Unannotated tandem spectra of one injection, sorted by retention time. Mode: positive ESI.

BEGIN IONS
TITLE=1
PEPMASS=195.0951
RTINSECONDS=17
97.0800 19
104.0594 25
105.0660 100
106.0971 21
107.0412 24
108.0554 27
108.0885 23
111.0400 38
115.0508 62
117.0691 31
122.0620 45
123.0392 66
135.0776 28
153.0511 19
END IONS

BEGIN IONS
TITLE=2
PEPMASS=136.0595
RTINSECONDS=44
96.0378 88
96.0440 100
110.7523 75
110.7590 100
110.7657 62
END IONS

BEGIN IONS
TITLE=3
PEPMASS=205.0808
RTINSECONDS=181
96.9361 53
103.0253 92
104.0593 79
105.0659 92
107.0345 84
107.0805 66
115.0575 71
117.0690 87
132.0754 87
147.0455 100
147.0686 68
160.0509 92
161.0568 63
189.9851 82
END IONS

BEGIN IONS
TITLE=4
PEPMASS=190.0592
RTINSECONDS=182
95.0445 30
95.0507 27
103.0575 25
104.0593 31
104.9943 32
105.0398 25
110.0383 32
115.0302 32
117.0484 23
133.0333 37
148.0174 44
150.0254 44
157.0841 43
178.0205 100
END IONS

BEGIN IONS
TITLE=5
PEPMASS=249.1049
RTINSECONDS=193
104.0852 45
118.0675 30
120.0772 89
141.0621 43
142.0746 63
145.0576 100
154.0741 89
154.9899 28
155.0690 29
161.0890 30
162.0739 29
172.1132 38
173.0894 30
187.0378 37
END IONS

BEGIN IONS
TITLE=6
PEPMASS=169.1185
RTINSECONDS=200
95.0507 42
95.0569 32
103.0511 31
105.0463 32
105.0724 100
106.0773 30
107.0410 38
107.0805 38
108.0553 72
109.0611 94
109.1009 48
117.0690 28
119.0564 28
129.0638 28
END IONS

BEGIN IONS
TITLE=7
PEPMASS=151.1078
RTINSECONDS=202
109.1009 33
117.0553 37
117.0621 93
117.0690 100
117.0759 52
125.0976 30
END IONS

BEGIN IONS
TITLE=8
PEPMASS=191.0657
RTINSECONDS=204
103.0446 49
103.0511 55
107.0476 69
107.0542 58
117.0553 48
117.0621 88
117.0690 100
117.0759 69
132.9966 53
133.0040 86
133.0113 64
151.0228 75
151.0306 85
151.0384 77
END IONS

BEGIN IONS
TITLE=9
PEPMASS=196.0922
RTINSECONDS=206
95.0816 41
95.0878 43
105.0659 39
115.0438 57
115.0506 72
115.0575 56
119.0425 47
119.0494 53
121.0535 39
121.0605 44
135.0332 42
135.0701 56
135.0775 100
135.0848 80
END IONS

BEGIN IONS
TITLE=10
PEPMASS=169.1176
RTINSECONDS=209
95.0445 61
95.0507 56
95.0755 44
95.0816 71
95.0878 54
103.0511 49
105.0398 66
105.0659 45
107.0870 65
108.0487 48
109.0611 60
109.1009 100
111.0398 41
139.0478 40
END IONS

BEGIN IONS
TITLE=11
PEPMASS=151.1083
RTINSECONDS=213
95.0321 49
95.0383 97
95.0445 83
95.0507 29
103.0446 46
103.0511 77
103.0575 54
105.0594 49
105.0659 100
105.0724 91
105.0789 34
END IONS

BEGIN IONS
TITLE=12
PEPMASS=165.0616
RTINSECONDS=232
95.0445 15
95.0507 23
95.0569 22
95.0631 21
95.0693 22
105.0138 36
105.0659 100
107.0739 24
108.0487 23
109.0545 27
129.0421 21
END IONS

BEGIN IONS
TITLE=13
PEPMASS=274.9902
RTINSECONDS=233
115.0574 19
118.0399 21
118.0606 21
119.0702 100
135.0701 16
139.0178 17
152.0626 21
159.1202 16
165.0630 62
166.0109 21
180.0770 24
190.0551 22
192.0654 19
202.1672 16
END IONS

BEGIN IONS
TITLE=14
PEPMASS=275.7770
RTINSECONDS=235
115.0506 49
115.0574 58
115.9516 56
115.9584 55
120.0772 45
131.0846 45
133.0845 64
133.0919 100
133.0992 83
149.0158 44
156.0591 45
201.0851 50
201.0941 47
215.0630 45
END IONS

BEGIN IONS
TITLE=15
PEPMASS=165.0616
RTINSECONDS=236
95.0197 52
95.0259 55
95.0321 27
100.9154 73
100.9218 100
100.9281 67
128.0556 36
128.0628 88
128.0700 91
128.0772 42
133.0040 52
133.0113 70
133.0186 42
155.9005 48
END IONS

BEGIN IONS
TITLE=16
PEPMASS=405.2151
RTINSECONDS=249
127.1159 43
177.0642 57
177.0726 47
195.0786 61
195.0874 100
195.0963 87
211.0860 67
211.0952 60
215.1468 42
247.1560 51
247.1660 90
247.1760 76
357.1815 51
405.2200 51
END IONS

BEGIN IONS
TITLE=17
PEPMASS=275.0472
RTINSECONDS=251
105.0659 48
131.0483 47
132.0535 42
144.0497 31
147.0454 30
157.0522 27
161.0406 23
189.0845 25
201.0400 100
207.0729 27
211.0306 23
229.0394 80
243.0496 41
257.0275 66
END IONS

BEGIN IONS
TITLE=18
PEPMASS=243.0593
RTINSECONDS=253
102.1184 56
102.1248 100
102.1312 87
102.1376 41
105.0593 26
105.0659 29
120.0772 27
131.0410 25
131.0483 50
131.0555 46
131.0628 24
171.0816 28
180.0855 25
202.0498 30
END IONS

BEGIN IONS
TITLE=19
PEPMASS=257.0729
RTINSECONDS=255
97.9768 44
115.0574 72
141.0621 72
152.0704 49
158.0724 73
168.0465 100
169.0607 62
180.0515 72
185.0540 71
186.0576 59
196.0377 72
197.0528 45
198.0525 69
214.0490 76
END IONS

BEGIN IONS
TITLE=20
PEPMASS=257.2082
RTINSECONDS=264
95.0878 51
95.0940 46
121.0675 47
125.0195 54
141.9535 100
142.0292 49
152.0626 87
153.0824 52
167.0189 46
184.1480 52
186.0576 51
214.0490 54
214.0676 57
225.0584 43
END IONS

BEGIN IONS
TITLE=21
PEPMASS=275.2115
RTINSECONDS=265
105.0724 69
107.0804 79
115.0506 97
115.0574 72
131.0846 74
160.0428 86
160.0508 88
168.0382 66
168.0465 86
196.0466 100
196.0555 79
197.0528 76
203.0622 79
203.0712 83
END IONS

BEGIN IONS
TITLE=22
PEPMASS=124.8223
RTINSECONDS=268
125.0976 100
END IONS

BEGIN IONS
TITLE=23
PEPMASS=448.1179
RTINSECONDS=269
107.0870 34
153.0824 37
180.0941 35
198.0972 53
307.9902 36
335.9843 53
344.9961 66
350.0397 46
392.0456 100
393.0522 58
411.6634 57
411.6891 44
411.7665 32
431.1269 28
END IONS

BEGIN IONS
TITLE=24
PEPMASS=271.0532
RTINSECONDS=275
105.0659 29
141.0696 42
153.0902 44
169.0607 50
172.0549 43
182.0340 27
184.0446 52
188.0293 30
195.1140 45
200.0417 100
211.0306 29
212.0467 33
215.0257 41
257.0377 29
END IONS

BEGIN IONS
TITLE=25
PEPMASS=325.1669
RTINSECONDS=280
133.0919 35
133.0992 42
187.1333 43
187.1420 51
187.1507 37
189.0321 48
189.0408 100
189.0496 100
189.0583 54
190.0376 40
190.0464 50
201.0130 44
231.0430 34
279.0134 39
END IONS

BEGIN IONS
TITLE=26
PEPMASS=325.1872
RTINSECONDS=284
95.0383 66
95.0445 86
126.0726 66
139.0628 70
139.0703 100
141.0545 62
153.0431 98
153.0509 88
155.0848 68
165.0875 62
168.1453 62
189.0758 59
190.1252 62
227.0732 61
END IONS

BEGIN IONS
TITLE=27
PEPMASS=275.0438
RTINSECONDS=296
143.0756 62
143.0832 58
145.0958 51
145.1035 65
145.1111 43
159.1041 48
159.1122 63
159.1202 42
201.0490 73
201.0580 100
201.0670 75
214.0118 44
223.1094 51
230.1749 49
END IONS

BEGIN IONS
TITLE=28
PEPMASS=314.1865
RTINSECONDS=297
95.0816 59
121.0954 70
121.1024 88
121.1094 58
123.0320 71
155.0610 62
155.0689 83
155.0768 56
215.1375 70
215.1468 64
259.0372 61
259.0475 100
259.0577 94
259.0679 59
END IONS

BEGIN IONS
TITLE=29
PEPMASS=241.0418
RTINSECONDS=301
97.0549 73
97.0611 73
105.0659 70
108.0487 67
118.0399 70
124.0343 64
124.0768 79
130.0759 100
134.0975 70
165.0467 88
170.0282 82
179.0727 100
187.0465 91
END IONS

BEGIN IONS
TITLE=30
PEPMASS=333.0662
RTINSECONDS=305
107.0870 45
124.0768 46
145.1035 61
147.0454 62
149.0546 45
203.0622 43
231.0623 83
237.1256 45
241.0931 50
259.0475 55
273.0413 100
277.0754 45
289.0313 67
333.0686 85
END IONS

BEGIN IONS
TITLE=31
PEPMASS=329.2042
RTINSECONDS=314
109.0876 82
119.0841 69
127.0371 65
127.0443 65
131.0773 73
135.1143 65
147.0993 78
147.1071 67
157.0920 90
173.0142 65
173.0226 84
185.1059 69
185.1145 96
185.1232 100
END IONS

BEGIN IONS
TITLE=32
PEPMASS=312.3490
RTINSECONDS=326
107.0936 74
139.1002 100
139.1077 98
182.0682 88
182.0768 92
182.0854 72
182.0939 78
185.0540 68
188.0554 66
188.0641 70
250.0499 66
278.0594 70
293.0728 82
293.0836 68
END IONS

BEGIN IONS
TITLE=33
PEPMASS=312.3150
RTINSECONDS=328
95.0507 38
122.1039 32
144.0954 33
147.1070 32
147.1147 33
195.0963 40
198.1061 32
212.1762 36
223.1379 34
231.1974 33
293.0619 38
293.0728 90
293.0836 100
293.0945 59
END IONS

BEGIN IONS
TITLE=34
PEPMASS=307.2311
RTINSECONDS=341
105.0724 38
109.1009 36
145.0958 52
145.1035 54
155.1559 36
156.1146 57
156.1225 93
156.1305 100
156.1384 67
157.1397 40
170.1027 48
170.1110 49
290.0255 50
290.0363 42
END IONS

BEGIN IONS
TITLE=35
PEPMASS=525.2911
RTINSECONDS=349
236.2072 21
244.0506 27
252.2239 24
270.2151 27
270.2256 28
270.2360 23
309.1728 24
411.6633 90
411.6891 100
411.7664 55
417.9497 30
471.0854 26
471.0992 23
497.0594 23
END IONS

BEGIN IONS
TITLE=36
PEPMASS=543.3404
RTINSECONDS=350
221.1501 25
276.0509 24
298.0406 25
305.0769 24
411.6633 63
411.6891 70
411.7664 33
457.0757 25
465.0807 26
466.0674 37
469.0750 31
497.0594 100
498.0794 33
525.0393 64
END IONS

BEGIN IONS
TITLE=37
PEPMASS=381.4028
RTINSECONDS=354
95.0754 45
95.0816 68
95.0878 52
107.0804 84
109.1009 82
111.0398 40
119.0841 96
121.0954 49
133.0992 91
145.0958 54
147.1147 100
159.1121 83
189.1544 77
227.1019 46
END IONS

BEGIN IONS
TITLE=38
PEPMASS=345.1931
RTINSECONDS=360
95.0383 36
95.0445 52
95.0507 48
107.0804 49
109.0942 54
121.0954 83
123.0461 77
141.0470 52
145.0958 50
157.0999 39
158.0963 36
159.1121 100
187.1420 42
189.0845 39
END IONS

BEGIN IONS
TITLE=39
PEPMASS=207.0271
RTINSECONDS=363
103.0446 90
105.0724 74
106.0707 100
151.0227 68
190.9931 87
END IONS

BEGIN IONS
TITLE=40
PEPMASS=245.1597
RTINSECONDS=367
97.9768 48
107.0804 79
115.0574 60
117.0483 50
117.1102 50
121.0605 62
123.0743 48
132.0900 52
157.0920 100
159.1041 54
168.0794 56
175.0249 50
209.9893 69
227.0158 54
END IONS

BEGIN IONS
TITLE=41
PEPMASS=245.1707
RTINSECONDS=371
95.0630 31
95.0692 44
95.0754 44
95.0816 35
103.0510 32
105.0658 81
107.0870 60
119.0841 50
121.1024 33
131.0773 30
145.0958 100
159.1041 38
173.1312 28
186.9943 47
END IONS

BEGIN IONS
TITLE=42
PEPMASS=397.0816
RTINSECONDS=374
105.0658 39
107.0804 100
109.0942 43
119.0841 53
131.0846 41
133.0992 45
145.0958 77
147.1070 44
159.0801 45
163.0699 41
191.0633 63
259.0576 88
260.0604 56
271.0510 85
END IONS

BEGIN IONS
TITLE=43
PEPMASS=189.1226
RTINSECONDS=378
98.0522 40
98.0585 52
98.0648 35
98.9599 60
98.9662 52
107.0804 65
116.0542 67
119.1049 100
131.0919 73
147.0531 75
END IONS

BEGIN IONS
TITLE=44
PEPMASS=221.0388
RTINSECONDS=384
95.0383 84
95.0445 100
95.0507 84
95.0816 61
117.0621 59
117.0690 77
119.0910 50
129.0565 61
145.0575 50
147.1147 75
147.1224 52
160.0669 52
160.0749 66
162.9726 61
END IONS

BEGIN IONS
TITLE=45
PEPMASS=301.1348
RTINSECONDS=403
98.0459 64
98.0522 63
102.1119 54
102.1183 100
102.1248 86
105.0658 76
105.0723 83
119.0841 56
145.0728 64
174.0684 58
174.0768 68
185.0367 54
185.0454 81
185.0540 61
END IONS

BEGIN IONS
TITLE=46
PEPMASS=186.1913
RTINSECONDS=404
102.1248 100
105.0658 42
109.1075 36
115.0710 35
116.9728 33
118.9732 33
131.0773 39
END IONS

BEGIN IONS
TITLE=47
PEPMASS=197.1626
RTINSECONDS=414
95.0507 37
95.0754 38
95.0816 53
103.0510 48
105.0398 40
105.0658 36
107.0476 100
112.0190 45
116.0610 41
117.0690 36
119.0425 48
121.0605 58
124.0485 44
195.0962 37
END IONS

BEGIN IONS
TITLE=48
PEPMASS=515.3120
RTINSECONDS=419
102.1183 39
102.1248 61
102.1312 52
135.1069 36
137.0926 36
138.0610 56
138.0684 63
138.0759 31
357.2174 28
411.6633 78
411.6891 100
411.7664 63
458.0537 37
458.0674 42
END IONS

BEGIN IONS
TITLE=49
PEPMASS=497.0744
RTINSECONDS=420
102.1119 38
102.1183 68
102.1248 64
102.1312 35
172.0715 39
172.0798 47
172.0882 28
217.0513 29
317.2088 29
407.2424 29
407.2552 34
411.6633 89
411.6891 100
411.7664 54
END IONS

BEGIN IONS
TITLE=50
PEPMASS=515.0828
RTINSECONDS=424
201.1751 37
207.0363 36
209.0975 38
411.0192 42
411.6633 70
411.6891 100
411.7664 96
443.0902 36
453.0653 53
453.0789 55
469.0749 67
469.0887 63
513.0589 55
513.0732 42
END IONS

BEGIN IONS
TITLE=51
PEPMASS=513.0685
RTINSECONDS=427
105.0658 27
105.0723 28
113.0160 27
122.0688 27
132.0900 27
132.0973 34
245.0835 31
245.0935 27
305.2322 28
311.1189 31
411.6633 68
411.6891 100
411.7664 45
425.0821 28
END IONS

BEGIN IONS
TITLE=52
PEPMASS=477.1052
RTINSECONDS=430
99.0610 31
119.0841 35
119.0910 31
129.0854 37
129.0926 46
148.1178 34
161.0890 51
161.0970 57
161.1051 31
203.1074 38
211.1413 35
411.6633 93
411.6891 100
411.7664 70
END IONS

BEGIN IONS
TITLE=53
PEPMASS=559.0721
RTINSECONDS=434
137.0703 24
147.0608 24
191.0721 30
288.2005 26
292.9749 24
309.0052 35
313.0150 46
411.6633 100
411.6891 96
411.7664 56
443.1169 25
513.0732 90
514.0807 50
END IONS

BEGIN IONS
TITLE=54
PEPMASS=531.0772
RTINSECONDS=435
201.0580 26
201.0670 19
247.1160 26
247.1260 20
399.1192 20
399.1319 24
403.7255 25
403.7383 23
411.6633 69
411.6891 100
411.7406 35
411.7664 58
479.2533 25
479.2672 23
END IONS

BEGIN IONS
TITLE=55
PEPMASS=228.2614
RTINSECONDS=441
95.0816 73
95.0878 78
97.0924 43
97.0987 57
107.0541 46
107.0607 35
109.0544 49
109.0611 89
109.0677 73
124.0768 70
124.0838 65
147.0993 86
147.1070 100
147.1147 57
END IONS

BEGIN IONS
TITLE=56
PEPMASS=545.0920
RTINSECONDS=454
243.0396 53
243.0495 100
243.0594 90
275.0704 47
411.6633 86
411.6890 100
411.7664 50
443.0901 52
443.1035 69
443.1169 60
471.0715 73
471.0853 86
471.0991 55
500.0657 48
END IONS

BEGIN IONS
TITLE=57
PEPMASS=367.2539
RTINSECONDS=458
101.0238 42
101.0302 35
105.0658 100
123.0742 35
123.1165 39
133.0918 42
137.0554 42
145.0958 35
157.0920 42
169.1019 57
171.1147 71
173.1228 37
195.1140 45
199.1534 31
END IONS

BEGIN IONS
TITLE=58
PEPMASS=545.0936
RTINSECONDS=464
124.0343 39
245.0437 49
245.0537 68
245.0636 45
411.6632 97
411.6890 80
411.7664 63
525.0392 60
525.0538 100
525.0683 99
525.0829 73
526.0584 47
526.0729 48
526.0875 38
END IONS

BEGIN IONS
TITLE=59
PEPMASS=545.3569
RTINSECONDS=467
133.0992 44
147.1301 42
191.0545 46
191.0633 55
191.0721 39
411.6632 90
411.6890 100
411.7663 100
506.1056 36
525.0683 36
525.0829 62
525.0974 52
526.0584 39
526.0729 45
END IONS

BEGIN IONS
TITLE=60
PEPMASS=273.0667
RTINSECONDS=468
95.0754 72
95.0816 94
95.0878 62
105.0593 59
135.0405 84
167.0599 72
185.0453 78
192.0742 62
200.0776 69
245.0736 91
253.0516 100
258.0466 78
END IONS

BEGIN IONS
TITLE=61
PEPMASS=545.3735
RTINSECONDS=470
147.1147 38
170.0779 33
227.0540 32
229.0297 75
229.0393 100
229.0489 62
325.0159 36
411.6632 97
411.6890 93
411.7663 77
526.1166 32
527.0348 32
527.0494 48
527.0640 40
END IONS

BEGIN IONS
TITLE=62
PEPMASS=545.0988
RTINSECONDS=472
121.0954 37
123.1165 34
135.1143 33
162.9888 32
191.0633 44
223.9735 30
325.0159 30
411.6632 88
411.6890 100
411.7663 58
471.0577 38
499.0720 62
525.0974 30
541.0361 32
END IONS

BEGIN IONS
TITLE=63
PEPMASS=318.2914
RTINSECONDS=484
95.0754 59
95.0816 75
95.0878 42
102.1183 64
102.1247 100
102.1312 83
102.1376 41
254.2755 33
264.2455 54
264.2558 72
264.2661 62
264.2765 42
282.2690 38
282.2797 49
END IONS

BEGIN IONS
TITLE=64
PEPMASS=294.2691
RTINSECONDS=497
95.0754 27
95.0816 29
102.1247 100
105.0723 19
107.0804 20
107.1001 20
116.9247 16
123.1165 19
131.0773 37
133.1065 22
160.0910 19
164.9895 25
167.9970 19
233.2200 23
END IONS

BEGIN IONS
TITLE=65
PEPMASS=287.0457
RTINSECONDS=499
97.9705 40
105.0723 100
107.0870 36
144.9887 87
165.1201 72
191.0018 34
198.0257 70
198.0972 60
199.1085 66
END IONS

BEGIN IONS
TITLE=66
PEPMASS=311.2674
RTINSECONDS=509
95.0754 55
95.0816 52
109.1009 100
112.9890 61
131.9586 61
142.9692 97
150.0876 65
159.9142 52
164.9814 65
173.1311 87
183.0894 52
225.0488 97
235.1054 90
267.0299 87
END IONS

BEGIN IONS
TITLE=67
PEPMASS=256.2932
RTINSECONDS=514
99.9733 11
99.9797 11
105.0723 13
109.0611 15
115.0506 12
128.0628 14
145.0575 13
151.0071 15
153.0745 21
175.0333 12
185.0540 14
256.2948 100
END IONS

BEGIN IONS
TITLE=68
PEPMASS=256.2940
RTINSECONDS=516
102.1247 60
117.0621 100
118.0674 69
121.1024 93
157.9765 56
159.9945 64
167.1010 44
195.1051 49
203.1707 53
227.1306 56
END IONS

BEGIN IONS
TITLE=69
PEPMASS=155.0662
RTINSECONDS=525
118.9178 86
118.9524 100
129.0709 100
END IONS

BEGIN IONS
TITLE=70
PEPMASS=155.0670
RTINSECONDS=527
114.0989 23
114.1057 74
114.1124 100
114.1192 59
114.1260 23
END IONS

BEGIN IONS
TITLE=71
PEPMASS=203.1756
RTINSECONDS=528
97.0236 39
105.0658 100
117.0621 82
119.0009 91
142.0746 67
144.0343 88
146.1150 73
155.0452 73
END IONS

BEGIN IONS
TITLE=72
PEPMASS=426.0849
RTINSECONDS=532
107.0804 56
107.0870 64
123.1024 42
123.1095 71
123.1165 57
173.0810 52
173.0894 67
173.0977 50
197.1151 57
197.1240 82
197.1329 53
223.1473 52
411.6632 61
411.6890 100
END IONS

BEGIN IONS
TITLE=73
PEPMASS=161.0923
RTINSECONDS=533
100.0622 50
100.0686 100
100.0749 84
100.0813 37
132.0388 42
132.0461 84
132.0534 68
132.0607 32
END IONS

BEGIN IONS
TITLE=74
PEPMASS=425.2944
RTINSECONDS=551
95.0816 100
95.0878 96
95.0940 66
99.0736 85
99.0800 79
107.0870 74
123.1095 69
123.1165 80
139.1002 84
139.1077 97
139.1151 69
159.1121 64
197.1240 89
197.1329 89
END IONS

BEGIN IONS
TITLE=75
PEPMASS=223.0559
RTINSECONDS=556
115.9584 14
128.0556 18
130.0686 22
134.0092 20
135.0848 18
149.0313 20
162.9888 15
189.0146 24
190.9930 100
193.0259 15
196.9814 17
207.0180 46
208.0152 28
209.0148 33
END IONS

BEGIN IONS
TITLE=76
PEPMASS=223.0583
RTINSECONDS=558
109.0279 86
117.0689 39
118.9593 94
120.0841 26
131.0773 56
133.0112 47
168.0464 36
175.0837 33
190.9930 100
207.0180 26
209.0057 45
209.0240 44
END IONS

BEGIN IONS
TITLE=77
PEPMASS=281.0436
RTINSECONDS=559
97.0298 23
97.0361 30
97.0423 20
132.9526 20
149.0235 100
156.9965 35
162.0577 37
202.0497 22
222.0955 27
244.0009 19
247.1259 24
END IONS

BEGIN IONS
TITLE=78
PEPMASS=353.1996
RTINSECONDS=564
107.0475 100
121.0604 24
121.0954 24
123.0813 49
135.0774 44
136.0831 27
149.0623 35
152.0782 53
161.0889 22
165.0956 40
169.0854 26
179.1237 28
203.1255 32
336.0423 27
END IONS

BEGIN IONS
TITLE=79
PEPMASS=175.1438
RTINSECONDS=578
105.0593 48
105.0658 100
105.0723 96
105.0788 41
114.0785 52
114.0853 63
114.0921 33
END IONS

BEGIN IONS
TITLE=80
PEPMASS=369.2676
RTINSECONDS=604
95.0754 69
95.0816 88
95.0878 58
105.0658 77
107.0870 79
109.0942 73
121.0534 38
143.0832 58
147.1147 100
160.1070 37
185.1231 37
213.1393 50
323.2664 43
351.2764 40
END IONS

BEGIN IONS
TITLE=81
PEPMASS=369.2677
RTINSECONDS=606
95.0754 46
95.0816 65
105.0658 88
107.0804 95
119.0979 68
121.1023 57
123.1235 48
147.1147 100
149.1321 50
157.0999 67
159.1121 56
175.1173 68
324.2720 51
333.2424 62
END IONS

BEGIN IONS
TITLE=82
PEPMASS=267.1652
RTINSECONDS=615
102.1183 60
111.0264 77
174.8905 49
195.0873 100
199.0995 69
199.1802 63
199.9787 51
END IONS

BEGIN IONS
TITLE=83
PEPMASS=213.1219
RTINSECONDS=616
98.0585 58
98.0648 100
98.0711 75
98.0774 33
100.0114 39
100.0178 89
100.0241 75
110.0981 47
110.1048 56
123.0460 61
123.0531 97
123.0601 64
199.9787 47
199.9877 31
END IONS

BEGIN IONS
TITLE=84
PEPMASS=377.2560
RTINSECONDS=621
95.0754 56
95.0816 100
95.0878 84
95.0940 46
96.0812 58
96.0875 47
109.0942 57
109.1008 70
109.1075 39
119.0840 43
122.0968 50
122.1038 57
133.0918 38
133.0991 39
END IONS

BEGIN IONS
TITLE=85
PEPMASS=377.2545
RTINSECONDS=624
95.0816 49
110.1115 50
134.0901 50
134.0975 68
140.0230 52
140.0305 56
140.0380 63
140.0455 73
157.0919 63
160.9680 49
160.9761 70
175.1341 66
175.1425 100
175.1509 71
END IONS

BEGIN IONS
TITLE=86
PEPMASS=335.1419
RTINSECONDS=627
95.0816 40
98.9725 39
133.0991 57
135.1217 46
140.9790 100
148.9847 40
150.9758 54
156.9805 64
166.9860 67
170.9901 93
173.0058 51
174.9492 42
184.9935 64
192.0213 46
END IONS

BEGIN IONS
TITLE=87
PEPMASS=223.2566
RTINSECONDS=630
98.9535 19
98.9599 15
99.9606 18
99.9669 24
102.1247 27
126.9584 18
189.0058 15
190.9930 96
191.9949 28
192.0301 15
207.0180 100
207.0637 16
209.0148 36
209.0607 20
END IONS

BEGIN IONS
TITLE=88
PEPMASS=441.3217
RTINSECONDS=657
95.0754 35
95.0816 38
107.0804 36
107.0870 38
123.1024 34
123.1094 44
123.1165 36
145.0957 36
149.1165 44
149.1243 99
149.1320 100
149.1398 53
411.6631 35
411.6889 41
END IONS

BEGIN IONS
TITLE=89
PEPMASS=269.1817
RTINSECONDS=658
188.9534 47
188.9622 38
191.9597 44
191.9685 100
191.9773 100
191.9861 50
224.0304 56
224.0399 38
END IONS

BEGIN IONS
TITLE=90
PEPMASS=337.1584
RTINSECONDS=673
102.1183 47
105.0658 58
117.0826 56
137.1074 47
156.9646 48
156.9726 66
156.9805 56
158.9679 80
158.9759 100
158.9839 53
160.9761 45
169.9784 58
169.9867 50
249.1468 50
END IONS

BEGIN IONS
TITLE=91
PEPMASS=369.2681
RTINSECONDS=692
95.0754 34
95.0816 62
95.0878 54
107.0804 71
109.0942 37
119.0840 45
133.0991 67
147.1147 100
185.1230 57
201.1660 36
215.1467 31
241.1521 35
255.1978 51
323.2663 45
END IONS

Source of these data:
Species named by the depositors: Fungi
MS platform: micrOTOF
Preparation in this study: Crude extracts of fungal pure cultures analysed by UPLC-HR-ESI-MS/MS on a micrOTOF instrument.
Setting: root endosphere of plants, Europe
Method: UPLC-HR-ESI-MS/MS micrOTOF
Material: crude extract of pure culture
Study: Metabolomics-based chemotaxonomy of root endophytic fungi - UPLC-HR-ESI-MS/MS dataset
Repository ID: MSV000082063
